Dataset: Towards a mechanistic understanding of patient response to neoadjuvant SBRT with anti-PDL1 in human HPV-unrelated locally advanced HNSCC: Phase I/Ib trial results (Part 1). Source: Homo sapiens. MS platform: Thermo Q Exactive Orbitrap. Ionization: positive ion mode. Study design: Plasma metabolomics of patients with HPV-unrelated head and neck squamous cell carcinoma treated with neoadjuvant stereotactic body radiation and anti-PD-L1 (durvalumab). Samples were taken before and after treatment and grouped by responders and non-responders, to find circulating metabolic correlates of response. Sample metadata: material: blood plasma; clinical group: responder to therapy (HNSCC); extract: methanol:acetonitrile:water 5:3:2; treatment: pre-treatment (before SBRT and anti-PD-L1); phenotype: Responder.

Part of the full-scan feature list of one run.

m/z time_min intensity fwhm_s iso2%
91.028 0.54 2.3e6 1 -
83.061 0.55 6.9e6 35 -
216.018 0.55 4.4e5 2 -
156.984 0.55 4.0e5 2 -
115.029 0.55 3.8e5 3 -
174.991 0.55 3.7e5 1 -
126.537 0.55 3.7e5 2 -
106.024 0.55 3.3e5 3 -
137.988 0.55 3.2e5 3 -
211.039 0.55 3.0e5 2 -
141.006 0.55 8.6e5 2 49
182.033 0.55 6.0e5 2 -
195.062 0.55 4.8e5 2 -
160.524 0.55 4.8e5 2 -
159.017 0.55 4.3e5 2 -
71.030 0.56 2.3e6 3 -
151.035 0.57 5.5e7 3 14
123.041 0.57 3.3e7 3 15
128.019 0.57 2.6e7 3 14
100.025 0.57 1.3e7 3 15
110.009 0.57 9.2e6 3 15
152.036 0.57 6.4e6 3 6
141.051 0.57 5.3e6 3 18
124.041 0.57 4.4e6 3 6
164.067 0.57 4.4e6 3 13
83.038 0.57 3.9e6 3 -
82.015 0.57 3.7e6 3 13
129.020 0.57 3.4e6 3 -
118.035 0.57 3.3e6 3 13
146.030 0.57 2.8e6 3 14
265.016 0.57 2.7e6 1 23
192.062 0.57 2.6e6 3 -
104.108 0.57 2.6e6 10 -
242.000 0.57 2.5e6 1 27
169.046 0.57 2.2e6 3 14
101.026 0.57 1.7e6 3 -
223.989 0.57 8.3e5 1 -
91.543 0.57 7.5e5 3 -
105.004 0.57 7.3e5 3 -
86.993 0.57 5.0e5 3 -
194.059 0.57 4.1e5 3 -
286.026 0.57 4.1e5 2 -
353.947 0.57 4.1e5 1 -
156.014 0.57 4.0e5 3 -
72.029 0.57 3.7e5 4 -
71.530 0.57 3.6e5 3 -
68.983 0.57 3.4e5 3 -
94.046 0.58 6.1e7 3 -
82.538 0.58 3.0e7 3 -
73.533 0.58 1.2e7 3 -
95.045 0.58 8.8e6 3 -
94.546 0.58 7.3e6 3 -
147.113 0.58 7.1e6 2 -
239.967 0.58 5.7e6 1 14
83.537 0.58 4.9e6 3 -
94.547 0.58 4.7e6 3 -
130.086 0.58 4.1e6 2 -
257.977 0.58 3.9e6 1 13
280.993 0.58 3.9e6 1 12
116.071 0.58 2.6e6 2 -
133.097 0.58 2.2e6 2 -
83.040 0.58 2.0e6 3 -
216.951 0.58 1.9e6 1 -
162.007 0.58 1.8e6 2 -
74.531 0.58 1.6e6 3 -
185.023 0.58 1.5e6 2 -
74.033 0.58 1.4e6 3 -
234.961 0.58 1.2e6 1 -
369.924 0.58 9.6e5 2 -
95.546 0.58 7.6e5 3 -
74.034 0.58 6.6e5 3 -
198.940 0.58 6.4e5 1 -
140.068 0.58 6.1e5 2 -
115.087 0.58 5.6e5 2 -
114.559 0.58 5.5e5 3 -
299.970 0.58 4.1e5 1 -
147.516 0.58 3.8e5 2 -
84.038 0.58 3.5e5 3 -
213.018 0.58 3.3e5 2 -
346.908 0.58 3.2e5 2 -
102.034 0.58 1.9e8 1 2
90.526 0.58 1.1e8 2 2
81.521 0.58 6.8e7 1 -
167.013 0.58 5.8e7 2 1
125.986 0.58 5.2e7 2 1
79.019 0.58 3.3e7 2 2
143.997 0.58 3.3e7 2 1
70.013 0.58 2.4e7 2 -
102.536 0.58 1.6e7 2 -
122.547 0.58 1.3e7 1 -
255.944 0.58 1.1e7 1 -
97.992 0.58 1.0e7 2 -
139.018 0.58 8.4e6 2 -
91.028 0.58 8.1e6 2 -
102.971 0.58 6.2e6 2 -
84.960 0.58 5.2e6 2 -
232.928 0.58 4.4e6 1 -
82.023 0.58 4.4e6 1 -
120.981 0.58 4.3e6 2 -
116.002 0.58 3.9e6 2 -
296.971 0.58 3.5e6 1 -
102.533 0.58 3.1e6 1 -
208.039 0.58 2.8e6 2 -
214.917 0.58 2.6e6 1 -
156.077 0.58 2.4e6 4 -
273.954 0.58 2.3e6 1 -
250.939 0.58 1.9e6 1 -
83.518 0.58 1.8e6 1 -
161.128 0.58 1.6e6 4 -
79.520 0.58 1.5e6 2 -
385.902 0.58 1.5e6 1 -
104.524 0.58 1.4e6 2 -
171.006 0.58 1.3e6 2 -
91.025 0.58 1.2e6 2 -
70.515 0.58 1.2e6 2 -
204.957 0.58 1.2e6 2 14
103.032 0.58 1.2e6 2 -
111.541 0.58 1.1e6 2 -
129.979 0.58 1.1e6 2 -
171.992 0.58 1.0e6 2 -
334.915 0.58 9.8e5 2 -
402.902 0.58 8.9e5 2 -
93.016 0.58 8.5e5 2 -
91.525 0.58 8.3e5 2 -
266.927 0.58 7.6e5 2 -
147.990 0.58 7.0e5 2 -
109.042 0.58 6.6e5 1 -
362.886 0.58 6.3e5 1 -
82.020 0.58 6.2e5 2 -
344.875 0.58 5.8e5 1 -
307.954 0.58 5.8e5 2 -
72.010 0.58 5.4e5 2 -
259.937 0.58 4.9e5 1 -
464.873 0.58 4.8e5 1 -
111.537 0.58 4.7e5 1 -
458.856 0.58 4.5e5 2 -
168.010 0.58 4.5e5 2 -
97.534 0.58 4.1e5 2 -
532.860 0.58 4.1e5 1 -
396.885 0.58 4.0e5 2 -
284.938 0.58 3.4e5 2 -
575.105 0.58 3.2e5 4 40
106.029 0.58 3.1e5 1 -
241.104 0.58 3.1e5 8 -
111.040 0.59 1.3e7 2 -
99.532 0.59 1.2e7 2 -
288.922 0.59 1.1e7 2 -
220.935 0.59 8.8e6 2 -
88.024 0.59 5.8e6 2 -
350.892 0.59 3.3e6 1 -
304.896 0.59 3.2e6 2 6
282.905 0.59 2.9e6 2 -
193.974 0.59 2.9e6 2 -
152.947 0.59 2.7e6 2 -
418.880 0.59 2.5e6 1 -
486.867 0.59 1.9e6 1 -
170.958 0.59 1.6e6 2 -
554.854 0.59 1.5e6 1 -
272.944 0.59 1.4e6 2 16
548.838 0.59 1.1e6 1 -
323.931 0.59 1.1e6 2 -
372.883 0.59 9.9e5 2 -
622.841 0.59 9.1e5 2 -
480.850 0.59 8.0e5 1 -
690.829 0.59 7.6e5 2 -
616.825 0.59 6.8e5 1 -
412.863 0.59 6.7e5 1 -
684.811 0.59 6.7e5 1 -
408.919 0.59 6.2e5 2 -
470.890 0.59 6.0e5 2 -
434.854 0.59 5.8e5 1 -
502.841 0.59 5.4e5 1 -
300.916 0.59 5.1e5 1 -
366.866 0.59 4.9e5 1 -
752.799 0.59 4.2e5 1 -
570.828 0.59 4.1e5 1 -
84.011 0.59 3.7e5 1 -
538.877 0.59 3.6e5 2 -
668.835 0.59 3.5e5 1 -
88.526 0.59 3.3e5 2 -
606.864 0.59 3.0e5 1 -
101.528 0.59 3.0e5 2 -
356.909 0.59 2.9e6 2 -
424.896 0.59 2.8e6 2 -
492.884 0.59 2.0e6 2 -
628.859 0.59 1.1e6 2 -
440.870 0.59 1.1e6 2 -
508.858 0.59 7.4e5 2 -
576.845 0.59 6.0e5 2 -
758.816 0.59 5.9e5 1 -
340.932 0.59 5.7e5 2 -
236.908 0.59 5.4e5 2 -
320.870 0.59 4.9e5 2 -
826.803 0.59 4.0e5 1 -
894.791 0.59 3.6e5 1 -
476.906 0.59 3.1e5 2 -
560.871 0.60 1.5e6 2 -
696.846 0.60 1.0e6 2 -
764.833 0.60 8.6e5 2 -
169.095 0.60 5.9e5 4 -
644.832 0.60 5.7e5 2 -
832.820 0.60 5.3e5 1 -
712.819 0.60 5.0e5 1 -
780.807 0.60 4.9e5 1 -
900.808 0.60 3.7e5 2 -
848.793 0.60 3.4e5 1 -
327.051 0.60 3.9e5 3 -
226.951 0.61 6.8e7 2 1
242.925 0.61 3.7e7 2 7
158.964 0.61 2.2e7 2 1
430.914 0.61 1.1e7 2 3
362.926 0.61 1.1e7 2 2
378.900 0.61 8.2e6 2 6
258.899 0.61 7.9e6 2 14
446.887 0.61 7.9e6 2 7
498.901 0.61 6.3e6 2 3
566.888 0.61 5.1e6 2 4
514.875 0.61 4.8e6 2 7
294.939 0.61 4.8e6 2 -
310.913 0.61 4.3e6 2 7
582.862 0.61 3.8e6 2 9
634.876 0.61 3.5e6 2 5
650.849 0.61 3.2e6 2 8
718.837 0.61 2.9e6 2 9
702.863 0.61 2.8e6 2 -
394.874 0.61 2.8e6 2 15
462.861 0.61 2.7e6 2 -
786.824 0.61 2.3e6 2 9
770.850 0.61 2.0e6 2 6
530.849 0.61 1.7e6 2 14
854.811 0.61 1.6e6 2 11
326.887 0.61 1.5e6 2 -
598.836 0.61 1.5e6 2 15
838.838 0.61 1.4e6 2 -
666.823 0.61 1.4e6 2 -
734.811 0.61 1.3e6 2 14
802.798 0.61 1.2e6 1 -
922.799 0.61 1.1e6 2 -
906.825 0.61 9.5e5 2 -
870.785 0.61 8.9e5 2 18
189.160 0.61 7.5e5 2 -
177.061 0.61 7.3e5 4 -
752.830 0.61 5.8e5 2 -
270.977 0.61 5.6e5 3 -
200.041 0.61 5.5e5 2 -
938.773 0.61 5.4e5 2 -
684.843 0.61 5.1e5 1 -
710.850 0.61 5.0e5 2 -
820.817 0.61 4.9e5 2 -
794.811 0.61 4.8e5 2 -
178.059 0.61 4.4e5 4 -
410.848 0.61 4.2e5 1 -
760.818 0.61 4.2e5 2 -
464.859 0.61 4.2e5 1 -
726.823 0.61 4.1e5 1 -
744.843 0.61 4.0e5 2 -
676.856 0.61 4.0e5 2 -
828.805 0.61 3.9e5 2 -
750.785 0.61 3.9e5 1 -
546.823 0.61 3.8e5 2 -
974.812 0.61 3.8e5 2 -
846.824 0.61 3.8e5 1 -
778.836 0.61 3.7e5 2 -
818.772 0.61 3.6e5 1 -
862.798 0.61 3.5e5 2 -
812.830 0.61 3.5e5 2 -
682.798 0.61 3.3e5 1 -
614.810 0.61 3.1e5 2 -
90.977 0.62 4.5e7 2 -
106.951 0.62 6.9e6 2 -
122.925 0.62 6.9e6 2 -
174.938 0.62 6.2e6 2 8
190.912 0.62 1.4e6 2 -
124.923 0.62 1.1e6 2 -
274.873 0.62 1.0e6 2 -
271.952 0.62 6.8e5 2 -
108.949 0.62 6.1e5 2 -
692.831 0.62 4.9e5 2 -
478.835 0.62 4.8e5 1 -
327.015 0.62 1.5e6 1 -
269.993 0.62 1.4e6 1 -
255.978 0.62 1.3e6 2 -
342.989 0.62 8.1e5 1 -
285.967 0.62 7.1e5 1 -
462.990 0.62 6.9e5 1 -
395.002 0.62 6.7e5 1 -
420.885 0.62 6.4e5 1 -
530.977 0.62 5.5e5 1 -
436.859 0.62 4.8e5 1 -
285.988 0.62 4.3e5 2 -
105.043 0.62 4.2e5 2 -
459.940 0.62 3.7e5 1 -
556.860 0.62 3.3e5 2 -
473.956 0.62 3.1e5 1 -
315.978 0.62 3.1e5 1 -
104.107 0.63 2.7e7 1 -
184.094 0.63 1.3e7 2 -
219.026 0.63 9.7e6 2 7
225.034 0.63 7.6e6 2 -
200.068 0.63 3.5e6 1 -
216.923 0.63 3.1e6 1 -
134.019 0.63 3.0e6 1 -
271.040 0.63 1.8e6 2 -
120.003 0.63 1.7e6 2 -
232.897 0.63 1.7e6 1 -
241.008 0.63 1.6e6 1 -
150.014 0.63 1.5e6 2 -
165.013 0.63 1.3e6 2 -
125.021 0.63 1.2e6 1 -
104.993 0.63 1.2e6 2 -
180.003 0.63 8.1e5 2 -
352.897 0.63 7.8e5 1 -
300.004 0.63 7.7e5 1 -
234.894 0.63 7.6e5 1 -
233.001 0.63 7.1e5 1 -
149.993 0.63 7.1e5 2 -
287.014 0.63 5.9e5 2 -
368.871 0.63 5.0e5 1 -
248.870 0.63 4.6e5 1 -
339.027 0.63 4.4e5 1 -
120.966 0.63 4.2e5 1 -
150.977 0.63 3.8e5 2 -
165.988 0.63 3.7e5 2 -
172.980 0.63 3.5e5 1 -
361.009 0.63 3.2e5 1 -
284.910 0.63 3.0e5 1 -
162.112 0.63 1.3e8 1 1
114.067 0.63 7.8e7 1 -
203.052 0.63 7.4e7 2 1
90.056 0.63 1.9e7 2 -
147.076 0.63 1.4e7 3 -
191.040 0.63 9.7e6 2 -
169.058 0.63 8.9e6 3 -
136.048 0.63 8.2e6 2 -
383.116 0.63 6.5e6 2 -
120.066 0.63 6.4e6 2 -
76.077 0.63 3.6e6 1 -
164.029 0.63 3.3e6 2 -
244.079 0.63 2.9e6 2 -
76.040 0.63 2.3e6 1 -
207.014 0.63 2.3e6 2 8
176.103 0.63 1.9e6 2 -
102.055 0.63 1.5e6 3 -
151.048 0.63 1.3e6 3 -
169.986 0.63 1.3e6 3 -
192.024 0.63 1.2e6 2 -
152.022 0.63 1.2e6 2 -
96.922 0.63 1.1e6 4 -
152.032 0.63 9.7e5 3 -
148.004 0.63 9.5e5 2 -
220.067 0.63 9.3e5 1 -
115.064 0.63 8.5e5 1 -
112.896 0.63 7.4e5 2 -
214.006 0.63 6.9e5 2 -
177.025 0.63 6.5e5 2 -
206.894 0.63 5.1e5 1 -
98.058 0.63 4.2e5 1 -
205.068 0.63 4.0e5 2 -
163.110 0.63 3.9e5 1 -
148.935 0.63 3.6e5 1 -
185.960 0.63 3.1e5 3 -
298.052 0.63 3.0e5 4 -
132.077 0.64 9.4e7 1 1
140.068 0.64 1.5e7 1 -
74.061 0.64 9.0e6 4 -
129.066 0.64 5.4e6 1 -
104.071 0.64 5.1e6 2 -
148.060 0.64 4.1e6 3 -
156.042 0.64 3.0e6 1 -
154.059 0.64 1.8e6 1 -
198.085 0.64 1.7e6 2 -
261.011 0.64 1.6e6 2 -
83.022 0.64 1.2e6 1 -
122.027 0.64 1.1e6 2 -
318.970 0.64 9.5e5 1 -
133.074 0.64 9.0e5 1 -
248.999 0.64 7.5e5 1 -
320.967 0.64 6.9e5 1 -
276.119 0.64 5.8e5 3 -
155.043 0.64 5.5e5 3 -
170.033 0.64 5.1e5 2 -
185.032 0.64 5.1e5 3 -
179.048 0.64 4.8e5 1 -
263.007 0.64 4.7e5 1 -
198.862 0.64 4.5e5 1 -
196.865 0.64 4.5e5 1 -
170.042 0.64 4.4e5 3 -
499.033 0.64 3.9e5 1 -
271.965 0.64 3.8e5 1 -
298.101 0.64 3.2e5 2 -
376.928 0.64 3.2e5 1 -
138.053 0.64 3.5e6 2 -
146.118 0.64 2.9e6 2 -
160.034 0.64 2.3e6 1 -
176.008 0.64 3.9e5 2 -
249.156 0.64 3.7e5 2 -
116.071 0.65 2.1e8 2 -
118.086 0.65 1.8e8 2 4
70.066 0.65 1.2e7 2 -
160.133 0.65 8.1e6 1 -
